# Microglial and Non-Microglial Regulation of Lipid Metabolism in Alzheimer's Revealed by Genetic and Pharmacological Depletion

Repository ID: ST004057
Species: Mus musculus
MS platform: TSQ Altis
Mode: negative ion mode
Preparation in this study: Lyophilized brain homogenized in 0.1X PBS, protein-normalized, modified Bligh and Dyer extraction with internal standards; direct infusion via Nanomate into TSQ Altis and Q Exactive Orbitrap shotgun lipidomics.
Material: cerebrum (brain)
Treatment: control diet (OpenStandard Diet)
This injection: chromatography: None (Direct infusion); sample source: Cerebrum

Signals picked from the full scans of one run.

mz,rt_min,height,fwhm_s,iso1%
646.8,0.17,4.3e4,3,-
692.2,0.17,3.8e4,8,-
980.4,0.17,3.7e4,16,-
726.8,0.17,3.6e4,5,-
648.0,0.17,3.6e4,5,-
775.0,0.17,3.2e4,7,-
869.4,0.19,5.1e4,4,-
838.0,0.19,4.9e4,4,-
770.7,0.19,4.4e4,10,-
716.3,0.19,3.9e4,3,-
660.6,0.19,3.5e4,5,-
965.3,0.19,3.1e4,7,-
823.6,0.19,3.0e4,10,-
824.9,0.19,2.8e4,6,83
733.1,0.19,2.8e4,15,-
979.3,0.19,2.0e4,6,-
902.8,0.19,2.0e4,6,-
994.9,0.19,1.3e4,7,-
938.5,0.20,3.8e4,17,43
621.0,0.20,3.1e4,5,-
696.4,0.20,3.1e4,6,-
676.1,0.20,2.7e4,11,-
929.4,0.20,2.6e4,9,-
632.4,0.20,2.4e4,6,-
618.4,0.20,2.0e4,8,-
608.2,0.21,4.3e4,10,-
814.8,0.21,3.6e4,7,-
774.1,0.21,3.5e4,4,-
665.4,0.21,3.1e4,5,-
785.7,0.21,2.6e4,7,-
607.3,0.21,2.2e4,11,-
627.5,0.21,2.1e4,9,-
922.5,0.23,4.3e4,22,-
896.0,0.23,3.3e4,5,-
661.6,0.23,3.0e4,12,-
937.8,0.23,2.7e4,4,-
610.7,0.23,2.6e4,8,-
881.9,0.23,2.5e4,6,-
755.9,0.23,2.2e4,12,-
967.8,0.23,1.8e4,5,-
